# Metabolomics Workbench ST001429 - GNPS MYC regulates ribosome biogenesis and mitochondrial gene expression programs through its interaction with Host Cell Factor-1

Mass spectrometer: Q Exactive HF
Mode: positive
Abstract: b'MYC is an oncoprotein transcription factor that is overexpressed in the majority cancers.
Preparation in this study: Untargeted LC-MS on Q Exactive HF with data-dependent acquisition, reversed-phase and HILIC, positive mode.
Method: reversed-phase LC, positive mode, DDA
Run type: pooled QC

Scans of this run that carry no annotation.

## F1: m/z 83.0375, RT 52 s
62.024: 0.24
63.023: 0.03
71.029: 1.00
72.028: 0.16
80.034: 0.08

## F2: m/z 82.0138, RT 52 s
56.965: 0.13
62.024: 0.25
71.029: 1.00
80.034: 0.06
82.014: 0.07

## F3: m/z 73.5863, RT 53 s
55.055: 0.03
56.050: 0.04
58.065: 0.09
59.521: 0.02
62.024: 0.23
62.525: 0.02
70.065: 0.02
71.029: 1.00
71.530: 0.12
72.081: 0.25

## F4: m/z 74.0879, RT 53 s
55.055: 0.02
56.050: 0.02
58.066: 0.04
62.024: 0.28
62.525: 0.04
63.023: 0.04
71.029: 1.00
71.530: 0.18
72.028: 0.14
72.081: 0.12

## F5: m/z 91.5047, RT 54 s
56.965: 0.06
58.933: 0.10
59.931: 0.11
71.029: 0.09
75.936: 0.25
76.995: 0.12
79.997: 0.07
80.034: 0.36
82.014: 0.51
89.002: 1.00

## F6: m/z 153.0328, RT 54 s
70.980: 0.17
84.011: 0.36
88.990: 0.11
102.022: 0.28
107.001: 0.04
112.006: 0.52
120.033: 0.03
129.020: 0.02
130.017: 1.00
148.027: 0.06

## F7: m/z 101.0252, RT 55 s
58.933: 0.05
59.931: 0.22
59.941: 0.29
76.933: 0.04
78.037: 0.06
79.996: 0.07
89.002: 1.00
90.001: 0.15
98.007: 0.22
99.006: 0.03

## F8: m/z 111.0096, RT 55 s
68.982: 0.10
69.983: 0.41
78.999: 0.11
83.014: 0.24
86.993: 0.06
87.994: 0.29
88.004: 1.00
97.010: 0.22
101.025: 0.21
106.004: 0.09

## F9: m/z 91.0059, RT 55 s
56.965: 0.44
57.935: 0.12
71.029: 0.06
75.936: 0.13
78.999: 0.10
80.034: 0.15
82.014: 0.30
84.946: 0.08
88.004: 1.00
89.002: 0.35

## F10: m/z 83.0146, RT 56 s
62.024: 0.34
63.023: 0.04
71.029: 1.00
72.028: 0.14
80.034: 0.07
83.015: 0.02

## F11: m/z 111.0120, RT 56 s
68.982: 0.10
69.983: 0.40
78.999: 0.08
83.014: 0.24
86.993: 0.07
87.994: 0.27
88.004: 1.00
97.010: 0.25
101.025: 0.21
106.004: 0.10

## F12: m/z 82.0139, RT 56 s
53.019: 0.01
56.965: 0.03
62.024: 0.32
71.029: 1.00
80.034: 0.07
82.014: 0.13

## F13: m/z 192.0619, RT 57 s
68.983: 0.03
82.014: 0.04
86.993: 0.05
100.024: 0.09
107.960: 0.05
110.009: 0.27
128.019: 1.00
146.030: 0.13
168.976: 0.07
186.986: 0.03

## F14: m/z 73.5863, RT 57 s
50.516: 0.01
58.998: 0.02
59.522: 0.01
62.024: 0.31
62.525: 0.03
71.029: 1.00
71.530: 0.12
72.081: 0.03

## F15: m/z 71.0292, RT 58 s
50.516: 0.01
56.965: 0.03
58.998: 0.03
59.521: 0.02
60.022: 0.01
62.024: 0.19
62.525: 0.02
71.029: 1.00

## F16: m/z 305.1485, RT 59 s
122.925: 0.48
173.034: 0.04
183.043: 0.07
185.058: 0.24
236.905: 0.15
257.127: 0.12
259.143: 1.00
276.900: 0.03
294.911: 0.06
305.149: 0.08

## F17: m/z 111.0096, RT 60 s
69.983: 0.22
78.999: 0.07
83.014: 0.13
86.993: 0.06
87.994: 0.26
88.004: 1.00
89.002: 0.05
97.010: 0.29
101.025: 0.24
106.004: 0.21

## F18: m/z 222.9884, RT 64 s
56.050: 0.03
86.096: 0.05
87.100: 0.72
88.022: 0.10
134.027: 0.39
162.956: 1.00
163.959: 0.63
164.954: 0.03
204.977: 0.02
222.990: 0.66

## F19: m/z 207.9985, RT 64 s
62.930: 0.01
70.065: 0.01
72.081: 1.00
78.955: 0.01
86.096: 0.02
148.986: 0.13
184.969: 0.01
207.998: 0.21

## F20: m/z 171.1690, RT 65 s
85.028: 0.02
103.039: 0.15
111.148: 0.04
171.169: 1.00

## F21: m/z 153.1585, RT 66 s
69.034: 0.01
85.028: 0.01
153.158: 1.00

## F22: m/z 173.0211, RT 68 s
57.034: 0.04
70.065: 0.25
75.044: 0.02
90.903: 0.01
98.984: 1.00
105.043: 0.01
116.995: 0.01
131.930: 0.04
149.941: 0.04
173.022: 0.02

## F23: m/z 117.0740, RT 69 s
70.065: 0.30
71.069: 1.00
117.074: 0.42

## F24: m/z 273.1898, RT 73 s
57.921: 0.06
97.029: 0.08
99.876: 0.05
126.137: 1.00
130.050: 0.05
209.995: 0.11

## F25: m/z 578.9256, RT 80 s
97.029: 0.17
136.062: 1.00
164.057: 0.08
330.848: 0.17
444.930: 0.07
475.223: 0.06
560.916: 0.13

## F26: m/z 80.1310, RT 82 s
58.070: 0.08
60.075: 0.10
61.092: 0.39
62.089: 1.00

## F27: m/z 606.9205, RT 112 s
97.029: 0.05
136.062: 1.00
164.056: 0.12
231.075: 0.04
269.978: 0.03
330.848: 0.08
464.894: 0.04
475.884: 0.05
560.917: 0.17
578.922: 0.06

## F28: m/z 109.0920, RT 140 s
67.936: 0.06
86.007: 0.07
87.004: 0.16
99.074: 0.10
109.092: 1.00

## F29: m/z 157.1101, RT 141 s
82.073: 0.08
83.079: 0.07
84.086: 0.07
109.092: 0.93
110.098: 0.68
113.087: 1.00
125.002: 0.06
129.115: 0.07
137.087: 0.19
138.093: 0.16

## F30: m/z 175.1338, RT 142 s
110.095: 0.01
127.125: 0.03
128.130: 0.25
129.135: 1.00
138.090: 0.03
139.096: 0.01
158.113: 0.02

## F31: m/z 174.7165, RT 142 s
109.092: 0.01
127.125: 0.15
128.131: 1.00
129.135: 0.11
137.087: 0.02
138.093: 0.01
157.110: 0.01

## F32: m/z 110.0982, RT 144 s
58.082: 0.05
68.952: 0.35
77.999: 0.33
87.004: 1.00
88.004: 0.11
110.099: 0.32

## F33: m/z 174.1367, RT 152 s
59.887: 0.02
73.029: 0.02
127.125: 0.18
128.071: 0.03
128.131: 1.00
174.137: 0.12

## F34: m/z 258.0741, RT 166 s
75.042: 0.17
128.002: 0.70
146.013: 1.00
164.023: 0.33
174.008: 0.18
200.059: 0.36
210.045: 0.18
218.070: 0.63
228.054: 0.47
240.053: 0.17

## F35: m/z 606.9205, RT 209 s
136.062: 1.00
164.057: 0.13
281.185: 0.06
560.914: 0.20

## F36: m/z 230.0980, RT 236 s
97.012: 0.14
185.077: 0.14
210.145: 0.02
213.071: 0.16
230.098: 1.00

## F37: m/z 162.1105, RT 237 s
80.945: 0.02
119.071: 0.02
132.077: 0.05
134.093: 0.20
135.100: 0.33
138.986: 0.02
139.982: 0.07
144.078: 0.02
145.084: 0.02
162.111: 1.00

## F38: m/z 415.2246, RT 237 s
147.066: 0.17
147.100: 0.03
162.110: 0.03
191.089: 1.00
208.116: 0.60

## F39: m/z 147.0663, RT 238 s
55.057: 0.05
119.072: 1.00
147.066: 0.42

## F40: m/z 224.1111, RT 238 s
132.077: 0.11
159.066: 0.07
159.088: 0.05
160.073: 0.15
161.079: 0.04
178.105: 1.00
182.903: 0.04
200.971: 0.05
207.084: 0.06
224.110: 0.51

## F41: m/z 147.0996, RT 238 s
53.133: 0.06
82.689: 0.05
93.784: 0.05
119.072: 0.82
123.537: 0.06
147.100: 1.00

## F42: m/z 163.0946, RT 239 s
80.945: 0.22
98.956: 0.06
116.966: 0.12
119.071: 0.68
120.078: 0.03
135.099: 0.27
136.103: 0.08
139.982: 1.00
140.983: 0.03
163.094: 0.33

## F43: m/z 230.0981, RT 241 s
97.012: 0.11
185.076: 0.10
210.150: 0.08
213.072: 0.16
230.098: 1.00

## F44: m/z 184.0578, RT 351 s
56.965: 0.06
86.097: 0.07
101.950: 0.22
113.964: 0.07
130.030: 0.07
131.026: 0.06
152.036: 0.24
155.978: 0.06
161.042: 1.00
170.047: 0.44

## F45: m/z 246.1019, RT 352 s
99.052: 0.02
167.075: 0.02
169.065: 0.02
186.092: 0.02
201.103: 0.02
210.081: 0.02
211.087: 0.02
228.091: 0.48
229.098: 1.00
246.102: 0.16

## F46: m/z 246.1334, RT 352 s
99.052: 0.02
167.075: 0.02
168.081: 0.02
169.065: 0.02
186.092: 0.02
201.103: 0.02
210.081: 0.02
211.087: 0.02
228.091: 0.56
229.098: 1.00

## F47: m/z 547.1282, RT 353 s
60.071: 0.03
97.029: 0.18
139.098: 0.03
219.927: 0.03
301.028: 0.13
305.718: 0.03
319.038: 0.76
355.406: 0.03
547.128: 1.00

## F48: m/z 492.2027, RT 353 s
207.862: 0.02
227.084: 0.01
228.091: 0.93
229.071: 0.02
229.098: 0.87
245.096: 0.02
246.102: 0.98
246.123: 0.02
247.108: 1.00
247.130: 0.02

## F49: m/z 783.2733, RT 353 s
228.974: 0.02
269.090: 0.70
270.091: 0.03
272.336: 0.02
291.072: 1.00
291.109: 0.04
530.609: 0.02
537.173: 0.27
658.747: 0.02
698.887: 0.02

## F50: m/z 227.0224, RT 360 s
63.013: 0.04
90.977: 0.07
165.884: 0.05
168.946: 0.04
192.981: 0.07
210.991: 0.21
212.969: 0.07
222.080: 0.05
227.022: 1.00

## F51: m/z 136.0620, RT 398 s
94.065: 0.11
112.148: 0.03
136.062: 1.00

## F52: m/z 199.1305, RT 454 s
106.991: 0.11
110.895: 0.06
158.003: 0.11
199.130: 1.00

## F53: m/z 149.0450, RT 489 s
67.978: 0.11
79.006: 0.11
82.853: 0.14
117.462: 0.13
149.045: 1.00

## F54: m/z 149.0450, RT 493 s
71.987: 0.07
73.047: 0.11
91.057: 0.10
149.045: 1.00

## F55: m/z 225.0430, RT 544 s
123.930: 0.01
207.032: 0.03
209.012: 0.02
225.043: 1.00

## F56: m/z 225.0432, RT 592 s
57.565: 0.03
58.259: 0.02
67.580: 0.03
67.618: 0.03
67.861: 0.03
95.543: 0.03
225.043: 1.00

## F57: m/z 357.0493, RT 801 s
73.047: 1.00
83.881: 0.08
86.922: 0.07
90.977: 0.09
91.057: 0.75
288.922: 0.16
324.986: 0.20
341.019: 0.16
342.997: 0.31

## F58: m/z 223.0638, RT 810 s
115.119: 0.04
207.033: 0.06
209.009: 0.05
223.064: 1.00

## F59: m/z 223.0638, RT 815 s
55.947: 0.05
143.000: 0.05
149.023: 0.06
207.033: 0.10
223.064: 1.00

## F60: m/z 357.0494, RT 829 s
58.000: 0.06
73.047: 1.00
90.977: 0.11
91.058: 0.88
146.886: 0.06
220.934: 0.09
324.986: 0.27
341.019: 0.14
342.998: 0.27
